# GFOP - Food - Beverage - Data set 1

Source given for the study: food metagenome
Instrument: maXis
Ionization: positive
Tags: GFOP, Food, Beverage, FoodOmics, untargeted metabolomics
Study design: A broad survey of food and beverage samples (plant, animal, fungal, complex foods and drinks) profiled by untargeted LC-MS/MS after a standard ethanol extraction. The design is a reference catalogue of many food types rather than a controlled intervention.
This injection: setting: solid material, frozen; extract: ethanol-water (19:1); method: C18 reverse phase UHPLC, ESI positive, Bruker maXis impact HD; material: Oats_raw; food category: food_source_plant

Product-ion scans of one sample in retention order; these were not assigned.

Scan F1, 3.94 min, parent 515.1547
[81.0329]=9
[97.0291]=7
[99.0443]=4
[109.0283]=100
[110.0316]=7
[127.0386]=15
[137.0599]=9
[149.0602]=4
[151.0394]=6
[177.0542]=5
[194.0561]=7
[241.0855]=5
[243.0498]=11
[258.0882]=9
[265.0867]=4
[272.1040]=48
[273.1095]=18
[285.1106]=4
[293.0822]=4
[297.1120]=4
[325.1070]=5
[353.1026]=4

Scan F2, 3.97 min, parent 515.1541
[81.0331]=9
[97.0268]=6
[109.0280]=100
[110.0319]=7
[127.0389]=17
[145.0497]=6
[151.0378]=10
[177.0551]=9
[183.0632]=11
[213.0910]=6
[241.0861]=7
[243.0345]=7
[258.0899]=7
[265.0855]=6
[272.0662]=5
[272.1035]=49
[273.1067]=19
[274.1162]=4
[293.0807]=11
[297.1098]=7
[325.1046]=10

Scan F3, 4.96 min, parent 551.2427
[109.1026]=12
[201.0064]=13
[219.0201]=39
[237.0277]=53
[253.1933]=73
[254.1158]=12
[254.1943]=13
[261.0296]=20
[271.2059]=29
[279.0360]=100
[293.0599]=13
[321.0507]=17
[326.1397]=79
[360.1510]=12
[368.1670]=34
[368.6693]=18
[388.1828]=19
[397.1895]=61
[397.6879]=29
[402.1837]=12
[413.3097]=21
[487.2786]=13

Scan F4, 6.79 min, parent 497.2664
[120.9659]=8
[145.9942]=2
[184.0739]=3
[195.0020]=15
[210.9696]=2
[228.9794]=6
[319.1941]=2
[337.2104]=8
[337.2761]=29
[338.2086]=2
[338.2768]=6
[359.2572]=2
[377.2676]=7
[439.2201]=11
[455.1818]=8
[456.1934]=3
[457.2334]=100
[458.2365]=18
[473.1971]=58
[474.2000]=13
[475.1983]=2
[477.1950]=4

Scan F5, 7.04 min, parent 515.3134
[86.0966]=5
[104.1072]=31
[105.1109]=1
[146.9816]=16
[184.0736]=5
[198.9677]=2
[212.0528]=1
[240.0975]=2
[313.2742]=24
[314.2745]=3
[334.9574]=1
[415.2197]=2
[459.2486]=100
[460.2515]=14
[478.2602]=2
[478.3295]=6
[479.3325]=2
[485.7747]=3
[486.2801]=1
[515.3139]=3

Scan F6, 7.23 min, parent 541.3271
[86.0962]=4
[104.1057]=8
[146.9816]=7
[184.0739]=4
[337.2096]=2
[339.2900]=9
[340.2925]=2
[485.2654]=43
[486.2684]=7
[539.3192]=100
[541.3246]=7

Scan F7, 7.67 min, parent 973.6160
[104.1079]=8
[149.1334]=8
[231.2114]=5
[241.1948]=9
[259.2072]=9
[261.2200]=15
[263.2373]=7
[333.2434]=16
[335.2585]=78
[336.2596]=18
[337.2729]=28
[338.2759]=7
[353.2694]=18
[354.2726]=5
[369.2710]=6
[546.3580]=5
[595.4756]=8
[613.4835]=100
[614.4919]=33
[615.4980]=6
[631.4949]=15
[632.4930]=10

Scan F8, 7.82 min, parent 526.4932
[127.1132]=4
[182.1533]=3
[184.0517]=2
[184.0728]=9
[184.1694]=85
[185.1725]=12
[326.3025]=7
[327.3044]=1
[383.3652]=4
[400.3879]=4
[509.4734]=3
[524.3633]=2
[524.4799]=4
[526.4943]=100

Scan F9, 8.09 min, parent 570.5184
[89.0583]=4
[133.0870]=5
[163.0391]=3
[182.1524]=3
[200.1650]=57
[201.1692]=6
[354.3376]=8
[355.3417]=4
[371.2268]=4
[428.4189]=3
[570.5220]=100

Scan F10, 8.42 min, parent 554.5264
[184.1696]=100
[185.1713]=12
[354.3366]=16
[428.4177]=5
[552.5084]=5
[554.5250]=100

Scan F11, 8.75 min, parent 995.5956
[699.3611]=3
[995.5934]=100

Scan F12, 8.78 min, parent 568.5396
[168.1378]=6
[170.1536]=25
[171.1570]=5
[184.1681]=51
[185.1719]=4
[186.1841]=3
[368.3471]=4
[369.3601]=3
[551.5201]=9
[566.5284]=10
[568.5432]=100

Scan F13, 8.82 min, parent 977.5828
[337.2787]=4
[353.2686]=6
[975.0669]=3
[975.5548]=3
[977.5801]=100

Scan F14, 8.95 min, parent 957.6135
[123.1165]=3
[135.1172]=2
[149.1328]=3
[173.1314]=3
[243.2113]=6
[261.2208]=27
[262.2244]=5
[263.2378]=8
[317.2467]=3
[333.2434]=4
[335.2578]=70
[336.2618]=18
[337.2738]=100
[338.2770]=23
[339.2856]=7
[353.2686]=5
[523.4526]=3
[597.4873]=22
[598.4907]=13
[615.4979]=71
[616.5004]=29
[617.5057]=8

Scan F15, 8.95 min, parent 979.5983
[261.2248]=1
[262.2245]=1
[263.2364]=1
[335.2621]=1
[337.2732]=2
[338.2754]=1
[339.2867]=1
[353.2662]=1
[355.2843]=1
[598.4791]=1
[616.4975]=1
[617.5179]=1
[635.5273]=1
[636.5298]=1
[683.3647]=3
[684.3694]=1
[699.3493]=1
[817.5270]=1
[979.5974]=100

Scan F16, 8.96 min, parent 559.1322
[223.0573]=5
[225.0579]=9
[281.0521]=7
[286.0124]=7
[287.0058]=5
[299.0614]=10
[301.0600]=10
[355.0700]=5
[357.0667]=15
[358.0694]=5
[373.1004]=4
[559.1310]=100

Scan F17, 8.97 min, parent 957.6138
[123.1170]=4
[135.1165]=3
[149.1325]=4
[163.1472]=4
[243.2104]=8
[259.2050]=6
[261.2211]=32
[262.2250]=6
[263.2360]=7
[333.2440]=3
[335.2581]=84
[336.2613]=17
[337.2736]=100
[338.2770]=23
[339.2863]=7
[353.2684]=7
[523.4511]=3
[597.4872]=27
[598.4901]=10
[615.4979]=74
[616.5006]=34
[617.5031]=7

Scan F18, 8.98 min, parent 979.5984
[263.2365]=1
[279.2344]=1
[335.2565]=1
[336.2620]=1
[337.2722]=2
[338.2748]=1
[339.2903]=1
[353.2686]=1
[355.2783]=1
[598.4863]=1
[616.5031]=1
[617.5118]=1
[635.5239]=1
[683.3586]=2
[699.3538]=3
[700.3591]=1
[977.5938]=1
[979.5961]=100

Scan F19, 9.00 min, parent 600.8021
[135.0428]=9
[145.0287]=5
[163.0382]=100
[181.0489]=9
[200.1632]=10
[305.0525]=5
[321.0545]=9
[349.0518]=9
[597.4317]=9
[598.4432]=8
[598.5460]=19

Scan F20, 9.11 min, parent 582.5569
[127.1115]=2
[182.1532]=3
[184.0735]=3
[184.1688]=65
[185.1728]=12
[364.3540]=1
[382.3708]=6
[383.3763]=1
[399.3910]=1
[439.4307]=1
[456.4549]=2
[558.0203]=1
[564.5506]=2
[565.5365]=2
[566.5352]=1
[580.4321]=1
[580.5402]=5
[582.5566]=100

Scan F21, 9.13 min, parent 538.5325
[156.1384]=39
[157.1443]=8
[170.1564]=12
[171.1599]=5
[184.1675]=12
[366.3804]=12
[520.5273]=5
[538.5327]=100

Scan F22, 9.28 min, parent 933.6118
[95.0849]=2
[147.1177]=2
[149.1322]=3
[163.1494]=4
[239.2376]=5
[243.2094]=9
[244.2122]=2
[261.2206]=43
[262.2238]=8
[313.2737]=100
[314.2771]=22
[315.2826]=3
[317.2471]=3
[335.2581]=90
[336.2603]=19
[337.2665]=4
[353.2675]=7
[573.4868]=32
[574.4907]=13
[575.4921]=2
[591.4975]=28
[592.5010]=12

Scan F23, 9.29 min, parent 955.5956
[163.0387]=1
[261.2212]=3
[277.2178]=4
[313.2726]=3
[314.2770]=2
[335.2615]=3
[336.2631]=2
[337.2712]=3
[338.2711]=1
[351.2548]=2
[353.2678]=1
[355.2874]=1
[593.5111]=1
[613.4794]=3
[614.4916]=1
[659.3514]=1
[660.3613]=1
[699.3607]=3
[700.3572]=1
[953.5692]=1
[953.7250]=1
[955.5958]=100

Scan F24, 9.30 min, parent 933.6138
[135.1165]=3
[149.1324]=3
[163.1465]=3
[233.2284]=2
[239.2370]=3
[243.2109]=8
[261.2207]=36
[262.2256]=7
[313.2733]=100
[314.2766]=20
[317.2475]=3
[335.2578]=83
[336.2605]=17
[337.2680]=8
[353.2658]=5
[573.4894]=30
[574.4866]=13
[575.4944]=2
[591.4971]=22
[592.5007]=9
[593.5019]=2
[931.6917]=3

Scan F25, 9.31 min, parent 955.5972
[151.1113]=3
[163.0352]=2
[259.1992]=3
[261.2225]=6
[277.1824]=2
[277.2145]=11
[313.2747]=4
[335.2565]=6
[337.2735]=8
[339.2879]=9
[340.2940]=2
[351.2548]=8
[574.4792]=2
[599.4957]=2
[600.4976]=2
[613.4813]=11
[614.4836]=6
[617.5176]=6
[699.3558]=3
[953.4636]=4
[953.7434]=2
[955.5965]=100

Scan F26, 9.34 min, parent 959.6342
[135.1174]=3
[243.2096]=6
[261.2220]=30
[262.2226]=5
[265.2517]=5
[277.2163]=4
[317.2482]=3
[335.2581]=71
[336.2620]=17
[337.2710]=6
[339.2900]=100
[340.2927]=19
[341.2965]=3
[353.2699]=6
[599.5022]=26
[600.5071]=12
[617.5140]=41
[618.5118]=15
[619.5210]=4
[955.6010]=8
[956.5999]=12
[957.6088]=4

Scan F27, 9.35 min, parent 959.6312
[123.1162]=3
[135.1169]=3
[243.2098]=6
[261.2211]=34
[262.2249]=6
[265.2516]=5
[317.2484]=4
[335.2578]=77
[336.2611]=18
[337.2686]=7
[339.2896]=100
[340.2936]=22
[353.2683]=7
[599.5038]=23
[600.5057]=12
[601.5116]=3
[617.5133]=39
[618.5173]=18
[619.5183]=4
[955.5957]=27
[956.6002]=29
[957.6048]=10

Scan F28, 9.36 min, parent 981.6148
[261.2222]=1
[262.2269]=1
[263.2382]=1
[335.2599]=2
[339.2890]=4
[340.2919]=2
[355.2849]=3
[373.2946]=2
[618.5186]=2
[619.5236]=4
[637.5358]=2
[685.3707]=2
[699.3588]=2
[977.5672]=1
[978.5943]=1
[979.6002]=4
[981.6142]=100

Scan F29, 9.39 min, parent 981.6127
[339.2894]=8
[340.2992]=4
[981.6113]=100

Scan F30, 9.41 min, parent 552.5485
[170.1541]=51
[171.1572]=6
[184.1707]=9
[241.2257]=2
[366.3741]=7
[367.3755]=2
[423.4435]=2
[440.4586]=5
[535.4899]=2
[535.5295]=3
[550.6292]=10
[552.5471]=100

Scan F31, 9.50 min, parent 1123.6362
[163.0596]=1
[245.2233]=1
[261.2222]=1
[335.2596]=1
[336.2622]=2
[337.2719]=3
[338.2766]=2
[339.2804]=1
[597.4863]=1
[598.4937]=1
[615.5060]=1
[616.5078]=1
[617.5033]=1
[843.3876]=1
[844.4034]=1
[845.4078]=2
[846.4182]=1
[955.6000]=1
[979.5925]=1
[981.6078]=2
[982.6161]=1
[1123.6399]=100

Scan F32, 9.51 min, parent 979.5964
[243.2087]=6
[261.2224]=7
[335.2589]=13
[339.2901]=13
[340.2919]=3
[599.4991]=3
[600.5036]=3
[617.5096]=4
[618.5142]=4
[685.3824]=3
[699.3639]=6
[700.3584]=3
[780.5488]=3
[979.5933]=100

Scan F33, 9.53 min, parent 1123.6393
[263.2360]=3
[335.2601]=3
[337.2718]=3
[338.2610]=2
[339.2918]=3
[353.2662]=2
[597.4847]=2
[616.5054]=3
[617.5219]=3
[843.4039]=3
[845.4123]=2
[979.5888]=2
[981.6021]=3
[1123.6387]=100

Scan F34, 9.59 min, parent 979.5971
[261.2221]=3
[262.2242]=1
[335.2557]=1
[353.2677]=2
[354.2744]=1
[537.3135]=1
[699.3570]=4
[700.3635]=2
[817.5327]=1
[979.5969]=100

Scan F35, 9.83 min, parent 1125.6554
[145.0495]=1
[163.0602]=1
[337.2735]=5
[338.2767]=3
[339.2812]=1
[431.1933]=1
[440.1823]=1
[599.5042]=1
[600.5054]=1
[601.5147]=1
[617.5199]=1
[618.5174]=2
[619.5177]=1
[845.4128]=2
[846.4255]=1
[1125.6550]=100

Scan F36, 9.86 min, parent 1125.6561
[145.0491]=1
[163.0589]=1
[337.2746]=5
[338.2777]=2
[339.2876]=1
[599.5052]=1
[600.5040]=1
[601.5076]=1
[617.5139]=1
[618.5160]=2
[619.5156]=1
[845.4183]=2
[846.4206]=1
[1125.6552]=100

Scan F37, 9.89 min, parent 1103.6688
[91.0398]=4
[127.0385]=4
[145.0488]=9
[163.0595]=40
[164.0629]=3
[243.2090]=3
[261.2223]=9
[262.2233]=3
[263.2362]=6
[325.1127]=3
[335.2575]=18
[336.2649]=3
[337.2731]=100
[338.2774]=20
[339.2876]=22
[340.2935]=7
[599.5015]=30
[600.5096]=12
[617.5134]=47
[618.5165]=21
[619.5349]=4
[761.5537]=2

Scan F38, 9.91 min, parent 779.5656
[95.0849]=1
[109.1020]=2
[123.1164]=1
[124.9999]=2
[135.1160]=2
[149.1338]=1
[184.0730]=100
[185.0758]=5
[261.2205]=5
[262.2256]=1
[263.2381]=2
[335.2579]=15
[336.2627]=4
[337.2738]=24
[338.2760]=6
[339.2853]=3
[597.4846]=3
[598.4947]=1
[599.5033]=2
[615.4979]=6
[616.5024]=2
[617.5114]=2

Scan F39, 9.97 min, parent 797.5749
[109.1010]=3
[135.1169]=5
[149.1303]=5
[173.1323]=4
[184.0726]=100
[185.0761]=3
[243.2098]=4
[244.2147]=4
[261.2211]=34
[262.2230]=7
[335.2581]=37
[336.2612]=10
[339.2897]=55
[340.2926]=13
[353.2704]=10
[599.5056]=13
[600.5031]=4
[617.5113]=10
[618.5216]=7
[782.5668]=10
[783.5739]=4
[794.5403]=5

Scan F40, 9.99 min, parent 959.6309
[95.0865]=4
[123.1165]=6
[137.1339]=4
[147.0430]=5
[149.1321]=5
[163.0402]=8
[163.1491]=5
[173.1320]=5
[177.1626]=4
[187.1492]=4
[243.2110]=20
[261.2205]=100
[262.2242]=18
[263.2344]=6
[335.2598]=19
[336.2626]=4
[337.2712]=5
[353.2691]=65
[354.2711]=12
[617.5156]=9
[618.5119]=4
[683.3666]=3

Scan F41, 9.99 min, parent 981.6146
[163.0384]=2
[177.0548]=1
[243.2094]=1
[261.2167]=2
[354.2738]=1
[405.0939]=2
[673.5039]=1
[699.3575]=4
[700.3594]=2
[819.5549]=1
[979.5206]=6
[981.6137]=100

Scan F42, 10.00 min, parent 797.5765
[109.1012]=2
[135.1153]=2
[161.1302]=2
[184.0735]=100
[185.0802]=3
[243.2133]=3
[261.2205]=11
[262.2269]=2
[265.2515]=2
[335.2552]=5
[336.2671]=2
[339.2911]=7
[340.2949]=4
[353.2707]=4
[613.4702]=1
[617.5058]=2
[737.4765]=2
[782.5665]=10
[783.5786]=3
[794.5470]=4
[795.5222]=2
[795.6088]=3

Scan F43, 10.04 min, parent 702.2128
[167.0552]=16
[184.0735]=22
[223.0647]=49
[224.0665]=8
[225.0439]=21
[281.0508]=12
[285.0084]=31
[297.0808]=10
[299.0599]=65
[300.0633]=9
[301.0582]=11
[341.0165]=11
[355.0692]=100
[356.0694]=32
[357.0685]=20
[359.0283]=41
[360.0316]=16
[371.1020]=24
[372.1030]=12
[373.0837]=7
[429.0871]=26
[430.0887]=11

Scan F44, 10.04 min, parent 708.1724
[149.0413]=4
[223.0629]=8
[225.0613]=5
[285.0021]=5
[297.0784]=6
[299.0627]=5
[301.0574]=7
[304.2637]=11
[355.0712]=7
[356.0687]=13
[357.0700]=15
[358.0717]=12
[359.0381]=6
[360.0258]=8
[361.0228]=7
[373.0913]=5
[374.1025]=5
[401.2130]=5
[431.0914]=6
[571.4715]=15
[572.4748]=6
[708.1678]=100

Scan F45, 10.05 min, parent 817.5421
[178.0538]=2
[184.0737]=10
[261.2193]=3
[537.3075]=20
[538.3024]=8
[539.3141]=2
[631.5707]=3
[637.4869]=3
[817.5417]=100

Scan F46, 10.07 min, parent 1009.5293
[163.0398]=5
[177.0535]=7
[178.0597]=3
[413.1248]=5
[414.1259]=2
[435.1071]=11
[436.1092]=3
[598.4135]=1
[794.4818]=1
[808.4990]=1
[809.5157]=1
[815.4702]=5
[816.4698]=1
[829.4897]=4
[830.4877]=3
[831.4968]=1
[1007.5082]=1
[1009.5289]=100

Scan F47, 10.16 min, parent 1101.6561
[145.0472]=1
[163.0629]=1
[263.2366]=1
[313.2745]=3
[314.2793]=2
[337.2758]=4
[338.2764]=2
[339.2828]=1
[575.5067]=1
[576.5060]=2
[577.5110]=1
[821.4149]=1
[845.4099]=1
[1101.6560]=100

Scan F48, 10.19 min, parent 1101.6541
[145.0509]=1
[163.0608]=1
[313.2736]=4
[314.2765]=1
[337.2722]=4
[338.2782]=2
[339.2888]=2
[575.5016]=2
[576.5029]=1
[577.5023]=1
[601.5226]=1
[619.5206]=1
[821.4178]=1
[845.4156]=2
[846.4164]=1
[1101.6542]=100

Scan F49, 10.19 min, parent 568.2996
[97.0303]=3
[127.1118]=4
[170.1500]=4
[184.1693]=54
[185.1727]=7
[186.1795]=2
[188.9652]=2
[228.0385]=4
[236.9860]=3
[255.2416]=3
[278.9997]=3
[282.2812]=4
[310.3099]=3
[313.2757]=3
[337.2728]=4
[360.1559]=2
[366.3747]=9
[367.3784]=4
[381.0315]=5
[412.2118]=3
[549.5342]=3
[566.5618]=100

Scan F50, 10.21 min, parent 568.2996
[127.1155]=2
[184.1692]=62
[185.1724]=7
[255.2432]=3
[272.2642]=2
[281.2913]=2
[282.2774]=3
[310.3128]=4
[337.2677]=2
[366.3713]=7
[367.3766]=2
[423.4266]=2
[440.4607]=2
[441.1842]=2
[548.5536]=2
[549.5541]=2
[566.5623]=100
[566.6667]=2

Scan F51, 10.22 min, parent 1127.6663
[145.0490]=1
[163.0607]=1
[337.2737]=3
[338.2796]=3
[339.2896]=4
[340.2938]=2
[347.0995]=1
[601.5259]=1
[602.5143]=1
[603.5291]=1
[620.5325]=1
[845.4165]=1
[846.4113]=1
[847.4043]=1
[848.3998]=1
[963.6028]=3
[964.6246]=2
[1127.6714]=100

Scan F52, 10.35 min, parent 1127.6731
[337.2720]=4
[339.2831]=4
[602.5156]=4
[620.5585]=3
[963.6029]=14
[964.6046]=13
[1127.6700]=100

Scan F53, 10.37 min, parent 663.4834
[145.0275]=15
[149.0581]=2
[177.0543]=100
[178.0562]=12
[195.0651]=2
[306.2795]=1
[307.2865]=1
[521.4534]=1
[622.0209]=2
[645.4751]=2

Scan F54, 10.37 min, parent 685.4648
[685.3516]=5
[685.4641]=100

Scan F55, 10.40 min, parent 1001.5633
[145.0283]=7
[146.0303]=1
[149.0605]=1
[163.0388]=21
[164.0460]=2
[177.0544]=100
[178.0587]=13
[337.2724]=2
[413.1234]=4
[414.1329]=1
[807.5045]=8
[808.5092]=4
[809.5040]=1
[821.5186]=8
[822.5271]=4
[824.5321]=1

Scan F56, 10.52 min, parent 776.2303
[167.0572]=10
[184.0733]=58
[223.0636]=42
[225.0389]=9
[263.2358]=11
[281.0525]=12
[285.0079]=20
[297.0830]=13
[299.0610]=26
[300.0608]=14
[337.2725]=26
[338.2759]=11
[355.0703]=100
[356.0693]=31
[357.0643]=22
[359.0288]=55
[371.1015]=34
[372.1053]=10
[373.0956]=10
[429.0876]=25
[430.0902]=9
[445.1207]=14

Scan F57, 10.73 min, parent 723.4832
[135.0443]=2
[145.0263]=3
[163.0387]=100
[164.0434]=7
[165.0433]=2
[181.0512]=4
[233.2279]=2
[250.2518]=1
[262.2528]=39
[263.2577]=6
[280.2599]=5
[284.2923]=2
[295.0612]=14
[296.0660]=2
[495.2656]=1
[528.5198]=5
[546.5207]=7
[547.5285]=2
[607.3965]=3
[623.4020]=2
[708.5818]=4
[709.5807]=2

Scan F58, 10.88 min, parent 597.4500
[313.2715]=4
[595.4315]=4
[597.4500]=100

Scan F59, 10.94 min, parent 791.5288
[184.0769]=1
[313.2727]=1
[314.2779]=1
[337.2773]=1
[507.2927]=1
[511.2862]=8
[512.2896]=2
[535.2882]=9
[536.2921]=3
[537.2930]=1
[615.4902]=3
[616.4991]=2
[617.5060]=1
[791.5280]=100

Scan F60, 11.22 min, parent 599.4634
[599.4682]=100

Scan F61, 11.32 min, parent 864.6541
[639.4875]=1
[864.6542]=100

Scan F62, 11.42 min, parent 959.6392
[87.0447]=3
[115.0745]=2
[157.1220]=3
[200.1263]=2
[475.2835]=4
[533.3314]=4
[591.3676]=6
[707.4551]=5
[765.4921]=5
[766.4963]=3
[794.6168]=3
[823.5482]=3
[957.1479]=3
[959.6391]=100

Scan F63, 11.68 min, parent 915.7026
[135.1156]=1
[319.2248]=2
[597.4909]=3
[598.4794]=2
[619.4675]=2
[635.4720]=4
[636.4625]=2
[637.4733]=5
[846.6518]=2
[847.6448]=2
[915.7069]=100
